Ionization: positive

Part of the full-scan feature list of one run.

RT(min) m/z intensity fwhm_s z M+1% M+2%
4.94 225.070 2.1e1 4 - - -
4.94 706.239 1.3e1 3 - - -
4.94 154.984 9.6e0 4 - - -
4.95 113.969 6.5e1 25 - - -
4.95 207.062 4.4e1 4 - - -
4.96 581.111 5.1e1 3 - - -
4.96 517.128 2.3e1 3 - - -
4.97 495.103 4.3e1 3 - - -
4.97 141.964 3.4e1 12 - - -
4.98 182.191 6.0e1 3 - - -
4.98 596.135 3.1e1 7 - - -
4.98 685.138 1.7e1 3 - - -
4.98 100.511 9.1e0 6 - - -
4.99 672.137 5.5e1 4 - - -
4.99 169.973 1.3e1 7 - - -
5.00 130.971 5.5e1 43 - - -
5.00 159.966 1.4e1 4 - - -
5.01 114.975 1.0e1 7 - - -
5.01 594.233 3.4e1 10 - - -
5.01 515.150 3.2e1 4 - - -
5.02 158.006 4.2e1 10 - - -
5.02 437.122 2.3e1 4 - - -
5.02 511.209 1.9e1 3 - - -
5.02 110.026 1.4e1 6 - - -
5.03 186.957 2.7e1 7 - - -
5.03 102.021 2.1e1 13 - - -
5.03 112.963 1.3e1 3 - - -
5.03 139.993 1.0e1 7 - - -
5.04 209.149 5.1e1 3 - - -
5.04 596.122 3.1e1 4 - - -
5.04 702.133 1.4e1 4 - - -
5.06 331.065 3.5e1 5 - - -
5.06 111.987 1.8e1 7 - - -
5.08 171.987 1.1e1 4 - - -
5.09 689.157 1.8e1 6 - - -
5.09 115.966 1.3e1 4 - - -
5.09 339.066 9.8e0 5 - - -
5.10 145.053 2.2e1 3 - - -
5.10 154.984 1.3e1 5 - - -
5.11 307.091 6.3e1 4 - - -
5.11 141.959 4.1e1 8 - - -
5.11 127.042 3.7e1 3 - - -
5.12 186.958 2.8e1 3 - - -
5.12 112.021 1.8e1 2 - - -
5.12 103.045 1.5e1 2 - - -
5.12 569.152 4.4e1 4 - - -
5.12 596.126 3.0e1 4 - - -
5.12 351.064 2.9e1 5 - - -
5.12 145.935 1.2e1 8 - - -
5.14 552.216 4.8e1 5 - - -
5.15 114.977 1.3e1 13 - - -
5.17 141.962 4.1e1 21 - - -
5.17 799.117 3.3e1 4 - - -
5.17 130.013 1.7e1 23 - - -
5.17 795.128 1.0e1 5 - - -
5.18 639.155 6.1e1 4 - - -
5.18 158.003 3.7e1 8 - - -
5.18 115.970 1.9e1 5 - - -
5.19 112.018 1.6e1 4 - - -
5.20 169.976 1.3e1 4 - - -
5.21 433.089 5.2e1 4 - - -
5.21 186.956 3.0e1 7 - - -
5.21 297.213 2.5e1 3 - - -
5.22 357.120 4.4e1 2 - - -
5.22 111.989 1.9e1 5 - - -
5.23 639.137 1.3e1 4 - - -
5.24 105.039 3.4e1 4 - - -
5.24 401.144 3.2e1 5 - - -
5.24 402.141 1.4e1 5 - - -
5.24 112.965 1.0e1 4 - - -
5.25 143.958 9.6e0 4 - - -
5.26 100.512 1.0e1 4 - - -
5.27 891.108 4.8e1 5 - - -
5.27 858.114 1.6e1 4 - - -
5.27 110.022 1.6e1 10 - - -
5.27 877.097 1.0e1 4 - - -
5.28 149.039 3.1e1 3 - - -
5.28 741.144 1.9e1 6 - - -
5.29 983.179 1.6e1 3 - - -
5.29 629.062 1.4e1 4 - - -
5.30 592.017 6.0e1 3 - - -
5.30 1530.179 5.1e1 4 1 96 -
5.30 589.038 2.7e1 5 - - -
5.30 541.091 2.2e1 3 - - -
5.30 469.012 2.1e1 4 - - -
5.30 1242.286 2.0e1 3 - - -
5.30 330.066 1.8e1 4 - - -
5.30 787.160 1.5e1 3 - - -
5.31 522.216 5.5e1 5 - - -
5.31 633.040 2.9e1 4 - - -
5.31 605.056 1.6e1 3 - - -
5.32 111.988 1.2e1 3 - - -
5.33 115.969 1.6e1 3 - - -
5.34 351.052 5.0e1 2 - - -
5.35 128.953 3.4e1 5 - - -
5.35 186.956 3.1e1 5 - - -
5.35 159.964 1.2e1 4 - - -
5.37 625.131 1.5e1 8 - - -
5.38 145.934 1.7e1 5 - - -
5.39 835.203 5.3e1 3 1 48 -
5.39 741.160 1.5e1 4 - - -
5.43 771.160 2.3e1 7 - - -
5.44 775.147 3.3e1 5 - - -
5.44 112.020 2.1e1 8 - - -
5.45 141.966 4.4e1 12 - - -
5.45 772.199 1.3e1 4 - - -
5.47 112.963 1.1e1 9 - - -
5.49 128.955 5.0e1 24 - - -
5.49 186.956 2.8e1 4 - - -
5.51 113.971 5.3e1 5 - - -
5.51 172.001 1.0e1 4 - - -
5.52 100.512 1.0e1 6 - - -
5.53 773.202 2.1e1 2 - - -
5.53 177.057 1.8e1 6 - - -
5.53 184.985 1.1e1 6 - - -
5.53 565.131 1.0e1 3 - - -
5.54 755.213 5.2e1 5 - - -
5.54 491.094 4.2e1 7 - - -
5.54 672.155 2.1e1 5 - - -
5.55 141.960 3.6e1 8 - - -
5.56 715.139 6.3e1 4 1 34 -
5.56 835.191 4.5e1 4 - - -
5.56 742.200 2.0e1 4 - - -
5.57 771.163 3.6e1 5 - - -
5.57 111.988 1.9e1 6 - - -
5.57 511.147 1.8e1 6 - - -
5.57 558.131 1.7e1 4 - - -
5.57 803.169 1.0e1 6 - - -
5.59 114.975 1.1e1 5 - - -
5.59 127.045 1.1e1 3 - - -
5.61 130.013 2.6e1 20 - - -
5.61 158.005 3.6e1 29 - - -
5.61 139.988 1.2e1 4 - - -
5.64 186.957 3.4e1 8 - - -
5.65 720.178 5.4e1 4 - - -
5.65 519.212 1.9e1 3 - - -
5.66 599.266 4.9e1 5 - - -
5.67 429.092 2.4e1 2 - - -
5.67 102.022 1.5e1 4 - - -
5.67 171.992 1.1e1 4 - - -
5.67 419.129 3.2e1 4 - - -
5.67 143.041 1.4e1 6 - - -
5.69 743.173 2.6e1 4 - - -
5.70 998.222 1.0e1 3 - - -
5.71 112.019 2.4e1 7 - - -
5.72 515.217 4.5e1 4 - - -
5.72 692.155 3.5e1 4 - - -
5.72 774.206 2.7e1 4 - - -
5.72 493.105 4.3e1 5 - - -
5.72 111.990 1.5e1 6 - - -
5.72 156.966 1.1e1 3 - - -
5.73 130.972 4.8e1 5 - - -
5.76 285.161 3.5e1 5 - - -
5.77 459.199 1.2e1 4 - - -
5.78 330.060 4.9e1 4 - - -
5.79 115.974 1.3e1 5 - - -
5.80 595.250 2.4e1 2 - - -
5.80 581.109 1.7e1 4 - - -
5.80 666.194 1.4e1 5 - - -
5.81 580.098 4.6e1 4 - - -
5.81 271.186 2.3e1 3 - - -
5.81 114.971 1.3e1 3 - - -
5.81 143.963 1.0e1 8 - - -
5.82 130.011 1.6e1 10 - - -
5.83 158.002 4.6e1 8 - - -
5.83 169.982 1.3e1 4 - - -
5.83 1123.031 4.8e1 5 - - -
5.83 719.163 2.6e1 4 - - -
5.83 100.512 1.1e1 15 - - -
5.83 171.993 9.1e0 6 - - -
5.84 468.212 4.4e1 4 - - -
5.84 720.176 1.1e1 5 - - -
5.85 493.116 1.2e1 4 - - -
5.86 165.024 1.5e1 2 - - -
5.86 100.516 1.3e1 12 - - -
5.89 143.038 9.5e0 4 - - -
5.89 775.157 3.2e1 4 - - -
5.89 158.007 2.4e1 4 - - -
5.89 278.982 1.7e1 4 - - -
5.89 145.934 1.4e1 7 - - -
5.90 139.041 5.9e1 3 - - -
5.90 121.030 3.2e1 3 - - -
5.91 1048.124 3.3e1 5 - - -
5.93 689.157 2.8e1 6 - - -
5.93 411.026 1.7e1 3 - - -
5.94 358.127 3.3e1 3 - - -
5.94 311.113 2.3e1 3 - - -
5.94 655.171 1.3e1 4 - - -
5.94 159.962 1.3e1 8 - - -
5.94 102.019 2.2e1 19 - - -
5.94 719.305 1.1e1 5 - - -
5.95 717.148 2.8e1 3 1 58 -
5.95 115.964 1.1e1 4 - - -
5.96 130.970 6.2e1 58 - - -
5.96 114.975 1.0e1 9 - - -
5.97 115.969 1.5e1 11 - - -
5.98 687.140 4.7e1 4 - - -
5.98 1122.910 2.6e1 4 - - -
5.99 158.006 3.6e1 6 - - -
5.99 745.144 3.0e1 4 - - -
